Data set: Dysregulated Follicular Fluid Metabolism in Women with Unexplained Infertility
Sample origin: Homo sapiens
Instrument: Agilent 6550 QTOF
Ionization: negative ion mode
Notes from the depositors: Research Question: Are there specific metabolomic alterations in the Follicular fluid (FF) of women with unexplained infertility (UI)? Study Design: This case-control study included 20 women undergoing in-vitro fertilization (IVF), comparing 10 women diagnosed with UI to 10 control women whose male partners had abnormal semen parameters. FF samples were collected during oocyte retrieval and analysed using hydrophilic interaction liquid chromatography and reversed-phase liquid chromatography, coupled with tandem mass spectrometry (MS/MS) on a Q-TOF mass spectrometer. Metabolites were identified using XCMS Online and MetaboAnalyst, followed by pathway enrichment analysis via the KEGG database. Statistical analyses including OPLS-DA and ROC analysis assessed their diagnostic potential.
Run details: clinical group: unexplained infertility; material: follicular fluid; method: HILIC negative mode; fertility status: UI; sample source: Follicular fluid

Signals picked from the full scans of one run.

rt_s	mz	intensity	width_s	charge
1136	158.9790	8.5e2	13	-
1136	204.9564	7.2e2	24	-
1136	248.9235	6.6e2	52	-
1136	322.7390	6.1e2	54	-
1136	182.9880	4.7e2	21	-
1136	155.9100	3.7e2	11	-
1137	298.9070	4.6e2	30	-
1137	262.8534	3.7e2	12	-
1137	111.0062	3.1e2	12	-
1137	176.9967	3.0e2	4	-
1138	152.9781	9.0e2	78	-
1138	127.0026	5.0e2	16	-
1138	134.9879	4.9e2	36	-
1138	267.8474	4.6e2	33	-
1138	122.0242	4.1e2	10	-
1139	204.8257	9.2e2	18	-
1139	254.7697	7.8e2	71	-
1139	220.9273	7.8e2	57	-
1142	134.8939	1.2e3	57	-
1142	112.9844	1.0e3	15	-
1142	152.9751	7.6e2	13	-
1142	311.8827	5.1e2	72	-
1142	204.9594	4.1e2	8	-
1142	236.9793	3.5e2	12	-
1145	310.8805	7.4e2	55	-
1145	165.8403	6.8e2	27	-
1145	316.8771	5.2e2	50	-
1146	146.0449	1.2e3	7	-
1146	132.9964	1.1e3	14	-
1146	167.0204	1.1e3	6	-
1146	186.9152	4.8e2	24	-
1147	209.8336	1.3e3	47	-
1147	143.8869	1.0e3	44	-
1147	315.8337	5.5e2	101	-
1147	355.9975	5.1e2	19	-
1147	203.8425	4.2e2	10	-
1148	154.9735	7.6e2	39	-
1148	181.8385	6.9e2	19	-
1148	188.9107	4.0e2	5	-
1149	141.8701	1.1e3	13	-
1149	341.0120	5.5e2	92	-
1149	185.8756	5.4e2	25	-
1149	317.8317	3.2e2	6	-
1150	207.9322	6.9e2	9	-
1150	156.9262	5.1e2	8	-
1150	112.9040	3.6e2	9	-
1150	279.8558	3.5e2	7	-
1152	110.9082	6.9e2	60	-
1152	363.0098	4.8e2	11	-
1154	312.8826	7.7e2	7	-
1154	361.0095	6.6e2	47	-
1156	196.9438	9.9e2	107	-
1156	132.0299	9.8e2	13	-
1156	204.0832	6.8e2	16	-
1156	170.8930	5.2e2	24	-
1156	343.0715	4.1e2	12	-
1157	232.9254	3.1e2	13	-
1158	170.9452	9.2e2	101	-
1158	339.0151	8.0e2	54	-
1158	217.8561	7.8e2	18	-
1159	417.6447	5.2e2	15	-
1159	248.9730	3.7e2	8	-
1160	304.0538	1.0e3	39	-
1160	215.8675	1.0e3	52	-
1160	202.8008	7.6e2	11	-
1160	206.9714	6.4e2	12	-
1160	319.0186	4.8e2	34	-
1161	312.8785	5.5e2	21	-
1162	206.8697	4.7e2	48	-
1162	306.0501	4.6e2	11	-
1162	313.0810	4.0e2	25	-
1164	283.2637	4.9e2	19	-
1164	554.1249	3.1e2	16	-
1166	143.8683	7.3e2	8	-
1168	417.6433	5.2e2	31	-
1168	248.9764	3.7e2	11	-
1169	134.9876	5.8e2	22	-
1169	365.0145	3.7e2	16	-
1170	158.8924	7.2e2	78	-
1170	165.8367	5.8e2	11	-
1170	185.8784	5.5e2	25	-
1170	181.8973	5.4e2	34	-
1170	127.0014	3.4e2	10	-
1171	142.0658	8.0e2	47	-
1171	170.9886	4.4e2	25	-
1172	180.9732	1.1e3	97	-
1172	228.9591	6.1e2	15	-
1172	130.9672	5.4e2	18	-
1173	315.8302	4.0e2	10	-
1173	365.0500	3.8e2	31	-
1174	283.2647	7.5e2	6	-
1174	217.8577	7.1e2	11	-
1174	135.9017	6.5e2	19	-
1174	206.9736	5.9e2	13	-
1174	130.0654	4.7e2	44	-
1174	218.9313	4.4e2	29	-
1176	203.8419	5.1e2	18	-
1176	229.8748	4.9e2	69	-
1178	184.9500	6.7e2	16	-
1178	220.9277	5.2e2	28	-
